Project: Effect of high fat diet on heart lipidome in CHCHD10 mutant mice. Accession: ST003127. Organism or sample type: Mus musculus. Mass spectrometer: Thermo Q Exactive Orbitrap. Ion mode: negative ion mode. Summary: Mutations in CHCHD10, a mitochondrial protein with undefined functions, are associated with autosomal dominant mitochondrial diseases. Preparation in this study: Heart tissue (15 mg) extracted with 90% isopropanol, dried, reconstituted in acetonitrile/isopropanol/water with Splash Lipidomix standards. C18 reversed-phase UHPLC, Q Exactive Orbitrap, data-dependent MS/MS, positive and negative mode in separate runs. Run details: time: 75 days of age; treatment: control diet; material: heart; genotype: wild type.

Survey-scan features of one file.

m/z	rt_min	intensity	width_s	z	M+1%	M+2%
593.2066	6.38	4.9e4	6	-	-	-
537.2564	6.40	5.6e5	8	1	19	-
619.3191	6.40	4.0e5	13	1	38	-
588.2533	6.40	3.7e5	7	1	26	-
905.5647	6.40	3.2e5	6	1	43	18
927.5463	6.40	2.0e5	6	1	56	-
550.2559	6.40	1.8e5	7	-	-	-
582.2363	6.40	1.7e5	8	1	22	-
510.2370	6.40	1.4e5	7	1	26	35
665.3603	6.40	1.3e5	9	1	44	-
536.2387	6.40	1.2e5	7	-	-	-
572.2379	6.40	1.1e5	6	-	-	-
656.2408	6.40	9.6e4	7	-	-	-
650.2240	6.40	8.7e4	8	-	-	-
605.2444	6.40	8.7e4	8	-	-	-
552.2032	6.40	8.5e4	7	-	-	-
787.2997	6.40	5.1e4	5	-	-	-
553.2303	6.42	5.5e4	7	-	-	-
295.2278	6.46	4.7e5	7	1	22	-
319.2276	6.46	5.5e4	11	-	-	-
409.3076	6.46	5.3e4	7	-	-	-
938.6247	6.47	2.9e5	7	1	48	-
1006.6860	6.47	2.3e5	8	1	58	20
393.2413	6.47	1.7e5	10	1	19	25
960.6054	6.47	1.7e5	7	1	53	-
574.3166	6.47	1.3e5	7	-	-	-
584.3576	6.47	7.2e4	9	1	32	-
706.2910	6.47	6.3e4	5	-	-	-
1074.6733	6.47	6.1e4	7	-	-	-
653.2514	6.47	5.6e4	7	-	-	-
664.4202	6.47	5.5e4	6	-	-	-
621.3127	6.49	5.7e5	9	1	32	-
583.3155	6.49	3.1e5	9	1	37	-
489.2771	6.49	2.7e5	7	1	29	-
543.2962	6.49	2.5e5	9	1	22	33
569.2973	6.49	2.4e5	9	-	-	-
605.2971	6.49	2.2e5	8	1	24	-
329.0469	6.49	1.6e5	7	-	-	-
689.3005	6.49	1.4e5	10	1	47	-
1013.7297	6.49	1.3e5	8	1	52	-
626.2660	6.49	1.2e5	7	1	51	-
582.3419	6.49	1.1e5	7	-	-	-
610.2023	6.49	9.9e4	6	-	-	-
611.2838	6.49	7.9e4	9	-	-	-
931.5801	6.49	7.3e4	8	1	34	-
705.2744	6.49	6.8e4	8	-	-	-
531.3473	6.49	6.6e4	6	-	-	-
401.0864	6.51	4.0e5	8	1	24	12
615.2956	6.51	2.7e5	9	1	33	-
552.3188	6.51	2.0e5	8	-	-	-
585.2624	6.51	1.7e5	7	1	29	34
970.6761	6.51	1.6e5	7	-	-	-
586.2894	6.51	1.6e5	6	-	-	-
637.2867	6.51	1.5e5	10	-	-	-
1061.6512	6.51	1.4e5	7	-	-	-
638.3049	6.51	1.3e5	7	-	-	-
1494.9471	6.51	1.0e5	6	-	-	-
992.6578	6.51	1.0e5	6	-	-	-
1078.6388	6.51	9.5e4	5	1	57	-
1566.9640	6.51	9.1e4	28	-	-	-
288.2922	6.51	9.0e4	8	-	-	-
630.2622	6.51	8.6e4	7	-	-	-
1009.6405	6.51	8.6e4	5	1	73	-
658.5016	6.51	6.8e4	6	-	-	-
999.6424	6.51	6.4e4	9	1	85	-
633.2683	6.51	6.3e4	8	-	-	-
1024.5944	6.51	6.2e4	5	-	-	-
485.6215	6.51	5.8e4	7	-	-	-
548.3334	6.51	5.8e4	8	-	-	-
485.0614	6.51	5.7e4	6	-	-	-
757.2876	6.51	5.4e4	6	-	-	-
698.2487	6.51	4.9e4	6	-	-	-
673.2835	6.51	4.8e4	8	-	-	-
563.2720	6.53	4.7e5	9	1	28	4
608.2523	6.53	1.4e5	12	1	47	-
1054.6083	6.53	1.4e5	7	-	-	-
593.3660	6.53	1.2e5	9	-	-	-
504.3098	6.53	9.7e4	8	-	-	-
619.2224	6.53	9.1e4	5	-	-	-
1071.6002	6.53	8.8e4	8	-	-	-
631.2609	6.53	8.6e4	13	-	-	-
483.3251	6.53	8.4e4	7	-	-	-
963.6316	6.53	7.9e4	5	-	-	-
1002.5946	6.53	7.4e4	7	-	-	-
578.2190	6.53	6.9e4	7	-	-	-
690.0045	6.53	6.7e4	22	-	-	-
1084.5978	6.53	6.6e4	5	-	-	-
634.8809	6.53	6.4e4	7	-	-	-
623.2172	6.53	5.2e4	13	-	-	-
957.5932	6.55	3.5e5	7	1	67	21
979.5775	6.55	2.2e5	7	1	50	-
576.2716	6.55	2.0e5	7	1	31	-
562.2547	6.55	1.7e5	8	-	-	-
536.2532	6.55	1.5e5	9	-	-	-
598.2530	6.55	1.3e5	7	1	55	-
676.2392	6.55	9.9e4	6	-	-	-
281.2482	6.55	7.0e4	6	-	-	-
1047.5677	6.55	6.1e4	11	-	-	-
604.2390	6.55	5.3e4	6	-	-	-
614.2687	6.57	3.2e5	13	1	34	-
231.9315	6.57	2.7e5	33	-	-	-
1085.6644	6.57	1.3e5	7	1	53	-
630.2417	6.57	7.6e4	7	-	-	-
682.2557	6.57	7.5e4	11	-	-	-
248.9217	6.57	7.2e4	9	-	-	-
309.1710	6.57	5.0e4	9	-	-	-
538.2494	6.57	4.9e4	7	-	-	-
506.2886	6.57	4.7e4	7	-	-	-
1107.6474	6.59	2.1e5	7	1	63	-
1100.6031	6.59	1.9e5	6	1	58	-
464.3148	6.59	1.9e5	9	1	29	-
1078.6155	6.59	1.1e5	6	-	-	-
957.6364	6.59	1.0e5	7	-	-	-
751.2701	6.59	8.4e4	11	-	-	-
579.2458	6.59	4.9e4	7	-	-	-
592.3241	6.61	2.4e5	9	1	41	-
1199.6484	6.61	2.0e5	6	1	65	-
683.2827	6.61	1.7e5	13	-	-	-
594.3441	6.61	1.7e5	7	1	31	-
729.2785	6.61	1.5e5	7	1	34	-
657.2793	6.61	1.2e5	9	1	32	35
699.2450	6.61	1.1e5	8	1	37	45
660.3116	6.61	8.7e4	8	-	-	-
514.3064	6.61	8.2e4	8	-	-	-
697.3575	6.61	7.4e4	8	-	-	-
567.3247	6.61	5.2e4	6	-	-	-
362.8753	6.61	4.9e4	10	-	-	-
684.2987	6.63	3.6e5	9	1	35	-
735.2957	6.63	3.1e5	8	1	30	-
803.2823	6.63	1.2e5	8	-	-	-
719.2795	6.63	1.2e5	9	1	24	-
698.2383	6.63	1.0e5	8	-	-	-
752.2860	6.63	1.0e5	7	-	-	-
695.4291	6.63	9.5e4	7	1	42	-
1221.6312	6.63	9.4e4	9	1	51	-
797.2657	6.63	8.9e4	8	1	24	-
645.3360	6.63	8.8e4	9	1	24	-
694.2446	6.63	5.4e4	4	-	-	-
576.3073	6.63	5.3e4	6	-	-	-
819.2565	6.63	5.2e4	8	-	-	-
580.3619	6.65	5.9e4	9	-	-	-
265.1481	6.67	4.8e4	51	-	-	-
681.2969	6.69	3.1e5	8	1	40	10
671.2680	6.69	2.2e5	8	1	41	30
459.2946	6.69	1.0e5	34	1	33	-
595.3194	6.69	7.2e4	8	1	42	-
625.3363	6.69	5.6e4	7	-	-	-
390.2688	6.75	4.9e5	7	1	23	4
550.3521	6.75	3.2e5	8	1	29	-
526.3522	6.77	4.8e5	10	1	30	5
548.3022	6.77	1.9e5	8	1	23	-
621.3356	6.77	1.7e5	12	-	-	-
504.3100	6.77	1.6e5	13	1	25	-
521.2833	6.77	6.6e4	7	1	29	36
622.3369	6.79	1.4e5	10	1	33	-
593.3411	6.83	7.6e4	8	-	-	-
620.3592	6.85	2.1e5	10	1	40	8
552.3678	6.89	2.6e5	8	1	34	6
494.2425	6.89	1.2e5	10	1	25	34
580.3625	6.89	7.9e4	11	1	36	-
588.2330	6.89	7.5e4	10	-	-	-
918.9909	6.89	5.1e4	7	-	-	-
521.2617	6.91	4.2e5	10	1	22	4
572.2589	6.91	3.2e5	10	1	26	6
873.5752	6.91	1.6e5	7	1	53	-
566.2417	6.91	1.5e5	7	1	26	-
579.2923	6.91	1.5e5	8	1	34	-
895.5570	6.91	1.3e5	7	1	51	-
534.2613	6.91	1.3e5	10	1	26	-
640.2468	6.91	1.2e5	10	1	15	-
520.2453	6.91	1.1e5	10	-	-	-
556.2435	6.91	1.0e5	10	1	26	-
589.2504	6.91	1.0e5	10	1	26	-
634.2294	6.91	9.2e4	10	1	22	-
562.2303	6.91	6.2e4	7	1	30	-
694.4307	6.91	6.0e4	11	-	-	-
536.2084	6.91	5.7e4	7	1	21	37
537.2354	6.91	5.6e4	7	-	-	-
657.2381	6.91	5.1e4	7	-	-	-
596.2830	6.93	7.2e4	8	1	34	-
647.2800	6.93	4.9e4	10	1	34	-
956.1217	6.95	5.2e4	7	-	-	-
574.3174	7.01	2.5e5	12	1	32	-
547.2988	7.01	7.9e4	9	-	-	-
466.2942	7.03	4.2e5	9	1	22	3
598.2745	7.05	1.6e5	10	1	33	5
615.2660	7.05	6.5e4	10	-	-	-
582.2595	7.05	6.2e4	9	1	26	-
666.2625	7.05	6.0e4	9	1	33	-
546.2612	7.05	5.3e4	9	-	-	-
530.2870	7.07	4.7e5	10	1	30	5
547.2780	7.07	2.0e5	10	1	29	-
438.3009	7.07	7.0e4	7	1	28	-
520.2589	7.07	6.8e4	9	-	-	-
560.2773	7.07	6.5e4	10	1	24	-
592.2582	7.07	6.3e4	10	1	32	-
271.2283	7.15	1.9e5	9	1	19	-
636.3510	7.17	1.8e5	11	1	36	6
585.3529	7.17	1.0e5	10	1	29	-
704.3384	7.17	6.8e4	9	1	38	-
600.3335	7.19	8.4e4	9	1	29	-
550.3179	7.21	1.4e5	9	1	32	5
464.3170	7.21	5.6e4	7	1	32	-
523.2988	7.21	5.0e4	9	-	-	-
594.3790	7.26	1.7e5	9	1	36	8
613.3374	7.26	6.4e4	9	1	31	-
626.3490	7.32	1.5e5	10	1	38	7
371.2921	7.32	8.4e4	9	1	21	-
388.2824	7.32	5.1e4	10	1	23	-
580.3262	7.40	5.6e4	7	-	-	-
772.3240	7.42	2.9e5	15	1	36	-
576.3325	7.42	1.2e5	7	1	43	-
789.3135	7.42	9.5e4	19	-	-	-
450.2994	7.42	8.0e4	7	-	-	-
549.3136	7.42	7.6e4	6	-	-	-
656.3774	7.42	5.7e4	9	-	-	-
652.3844	7.42	5.0e4	12	-	-	-
720.3108	7.44	2.9e5	14	-	-	-
705.3405	7.44	2.9e5	15	-	-	-
682.3419	7.44	2.3e5	9	1	19	-
654.3453	7.44	2.2e5	15	-	-	-
688.3207	7.44	2.1e5	15	-	-	-
628.3171	7.44	1.4e5	13	-	-	-
627.3260	7.44	1.4e5	13	-	-	-
568.7248	7.44	1.2e5	12	-	-	-
755.2967	7.44	1.1e5	12	-	-	-
788.2981	7.44	1.1e5	15	-	-	-
365.2304	7.44	1.0e5	7	-	-	-
382.2211	7.44	7.9e4	8	-	-	-
594.3420	7.44	7.3e4	7	-	-	-
698.3200	7.46	5.3e5	12	1	29	7
1227.7000	7.46	4.7e5	10	1	55	25
1081.6970	7.46	3.5e5	8	1	45	41
1176.7013	7.46	3.2e5	10	1	45	28
716.2920	7.46	2.7e5	12	1	35	-
1221.6812	7.46	2.4e5	7	1	53	-
713.2841	7.46	2.1e5	12	-	-	-
1175.6876	7.46	1.9e5	9	-	-	-
1143.6952	7.46	1.6e5	9	1	59	-
1244.6881	7.46	1.6e5	12	1	70	-
1149.6847	7.46	1.5e5	12	1	81	57
612.3883	7.46	1.4e5	10	-	-	-
1289.6671	7.46	1.2e5	6	1	68	-
1243.6719	7.46	1.2e5	9	-	-	-
738.2746	7.46	1.1e5	12	-	-	-
1295.6880	7.46	1.0e5	9	1	81	-
1211.6831	7.46	1.0e5	8	-	-	-
668.2870	7.46	9.2e4	10	-	-	-
1166.6722	7.46	8.6e4	8	-	-	-
736.2776	7.46	7.7e4	14	-	-	-
652.3237	7.48	4.9e5	14	-	-	-
714.2924	7.48	1.9e5	10	-	-	-
612.3517	7.48	1.3e5	6	-	-	-
568.0065	7.48	1.3e5	9	-	-	-
1190.6435	7.48	1.2e5	5	1	99	-
283.2639	7.48	9.6e4	9	-	-	-
727.3373	7.48	7.2e4	12	-	-	-
1003.6725	7.50	1.5e5	8	1	43	-
782.2799	7.50	1.0e5	14	-	-	-
750.3289	7.50	8.7e4	12	-	-	-
653.3415	7.51	5.0e5	15	-	-	-
293.1759	7.51	3.0e5	13	1	17	-
756.3085	7.51	1.2e5	14	-	-	-
781.2730	7.51	1.1e5	14	-	-	-
1217.6702	7.51	9.0e4	12	-	-	-
1117.7404	7.51	8.3e4	6	-	-	-
706.3433	7.51	8.0e4	15	-	-	-
783.2974	7.51	7.6e4	15	-	-	-
669.3143	7.51	7.3e4	14	-	-	-
688.2912	7.51	5.7e4	14	-	-	-
626.3205	7.53	3.5e5	15	-	-	-
766.3080	7.53	2.1e5	14	1	38	-
721.3280	7.53	1.9e5	16	1	31	-
271.2279	7.53	1.6e5	9	-	-	-
834.2950	7.53	1.3e5	15	-	-	-
718.2893	7.53	1.0e5	12	-	-	-
689.3234	7.53	6.5e4	10	-	-	-
1212.6860	7.53	5.3e4	8	-	-	-
1312.6716	7.53	5.2e4	10	-	-	-
613.3927	7.53	4.9e4	10	-	-	-
621.3365	7.55	2.8e5	14	1	27	-
709.4412	7.55	1.0e5	14	-	-	-
643.3117	7.55	8.4e4	7	-	-	-
711.2983	7.55	7.6e4	15	-	-	-
611.3686	7.55	6.1e4	16	-	-	-
694.3071	7.57	1.4e5	15	-	-	-
506.3249	7.57	1.1e5	11	1	38	-
662.3647	7.57	7.7e4	10	-	-	-
840.3122	7.57	7.3e4	8	1	42	-
705.3107	7.57	6.4e4	9	1	28	-
870.4043	7.57	5.5e4	12	-	-	-
696.3057	7.57	5.2e4	6	-	-	-
465.2988	7.57	4.9e4	5	-	-	-
647.3501	7.59	2.3e5	11	1	36	-
670.3302	7.59	6.9e4	12	-	-	-
762.2965	7.59	5.1e4	7	-	-	-
655.3464	7.59	4.8e4	7	-	-	-
603.1141	7.61	2.7e5	8	1	39	17
513.0638	7.61	2.3e5	8	1	26	10
564.3313	7.61	7.4e4	16	1	37	-
329.0470	7.61	6.0e4	9	-	-	-
235.9260	7.61	5.5e4	11	-	-	-
593.0853	7.63	1.6e5	9	1	39	45
450.2993	7.63	1.6e5	9	1	20	-
671.1017	7.63	9.8e4	8	1	39	-
387.0353	7.63	6.7e4	7	-	-	-
575.3293	7.69	4.8e4	9	-	-	-
602.3486	7.71	2.0e5	8	1	36	-
578.3473	7.71	4.9e4	8	-	-	-
323.2592	7.73	7.9e4	11	-	-	-
984.1510	7.75	1.4e5	7	1	27	-
605.1744	7.75	1.3e5	9	1	55	62
1071.6600	7.75	1.3e5	12	1	50	-
693.2202	7.75	1.0e5	11	-	-	-
623.2455	7.75	8.3e4	14	-	-	-
761.2070	7.75	7.2e4	9	-	-	-
650.2659	7.75	6.6e4	17	-	-	-
762.2128	7.75	6.3e4	9	-	-	-
695.2453	7.75	6.0e4	13	-	-	-
662.2770	7.75	5.9e4	12	-	-	-
1187.5706	7.75	5.7e4	8	-	-	-
820.2480	7.75	5.3e4	13	-	-	-
1051.5958	7.77	5.1e5	8	1	46	17
578.2872	7.77	5.0e5	12	1	33	-
1003.6737	7.77	4.1e5	8	1	56	19
538.2682	7.77	4.0e5	13	1	23	38
283.2635	7.77	2.0e5	9	1	24	-
1014.5381	7.77	1.2e5	9	-	-	-
1136.5698	7.77	8.6e4	9	-	-	-
650.2226	7.77	8.4e4	9	1	29	-
694.2254	7.77	7.5e4	7	-	-	-
596.2792	7.77	5.7e4	8	-	-	-
1181.5524	7.77	5.3e4	7	-	-	-
1464.9250	7.79	4.1e5	7	-	-	-
632.2586	7.79	2.8e5	12	-	-	-
1068.5850	7.79	2.8e5	9	1	50	-
621.2376	7.79	2.7e5	8	1	35	-
580.2346	7.79	2.6e5	9	1	28	39
999.5827	7.79	2.3e5	8	1	61	18
1486.9059	7.79	2.2e5	7	1	80	51
1081.5850	7.79	2.0e5	8	1	50	-
625.2303	7.79	2.0e5	11	1	41	-
231.9316	7.79	1.9e5	15	-	-	-
1442.9433	7.79	1.9e5	7	1	92	-
1119.5854	7.79	1.8e5	8	1	41	-
606.2562	7.79	1.5e5	14	1	34	43
1015.5428	7.79	1.2e5	7	-	-	-
543.3054	7.79	1.2e5	11	-	-	-
1067.5681	7.79	1.1e5	8	-	-	-
1103.5666	7.79	1.1e5	9	1	57	-
594.2902	7.79	1.1e5	12	1	27	-
480.5845	7.79	9.8e4	8	-	-	-
1113.5664	7.79	9.5e4	7	1	78	-
1041.5684	7.79	9.5e4	9	1	43	62
570.2790	7.79	9.4e4	9	-	-	-
1084.5561	7.79	8.4e4	7	-	-	-
1502.8809	7.79	7.9e4	5	-	-	-
1082.5276	7.79	7.4e4	8	1	84	-
672.3365	7.79	7.4e4	7	-	-	-
689.2247	7.79	7.0e4	11	-	-	-
1062.5683	7.79	6.8e4	5	-	-	-
828.3568	7.79	6.3e4	7	-	-	-
649.3457	7.79	6.2e4	6	-	-	-
1059.6026	7.79	6.0e4	9	1	61	-
630.2372	7.79	5.9e4	8	-	-	-
667.3944	7.79	5.8e4	6	-	-	-
600.2385	7.79	5.2e4	12	-	-	-
610.2675	7.81	4.9e5	11	1	43	6
564.2699	7.81	4.3e5	12	-	-	-
600.2688	7.81	3.4e5	12	1	27	-
633.2765	7.81	2.6e5	14	1	27	-
678.2551	7.81	2.5e5	12	1	35	-
581.2612	7.81	1.9e5	12	1	30	-
1045.5792	7.81	1.5e5	8	-	-	-
628.2398	7.81	1.5e5	9	-	-	-
648.2227	7.81	1.2e5	11	-	-	-
746.2433	7.81	1.1e5	12	1	34	-
700.2463	7.81	1.1e5	14	-	-	-
544.2805	7.81	1.1e5	9	-	-	-
1046.6013	7.81	9.4e4	7	1	68	-
627.2579	7.81	8.4e4	11	-	-	-
1480.8936	7.81	7.8e4	7	-	-	-
689.3762	7.81	7.3e4	7	-	-	-
740.3400	7.81	7.2e4	7	-	-	-
1063.5544	7.81	6.1e4	8	-	-	-
762.3206	7.81	5.9e4	9	-	-	-
480.0409	7.81	5.8e4	6	-	-	-
822.4270	7.81	5.5e4	9	-	-	-
554.2425	7.81	5.1e4	9	-	-	-
768.2336	7.81	4.9e4	14	-	-	-
684.2723	7.83	3.0e5	14	1	31	-
480.0264	7.83	6.6e4	11	-	-	-
649.2494	7.83	6.5e4	14	-	-	-
1135.5564	7.83	5.3e4	8	-	-	-
675.2147	7.83	4.8e4	11	-	-	-
668.2560	7.85	9.8e4	14	-	-	-
752.2595	7.85	9.3e4	14	-	-	-
685.2458	7.85	7.2e4	14	-	-	-
814.2298	7.85	5.6e4	12	-	-	-
987.6418	7.85	5.1e4	7	1	67	-
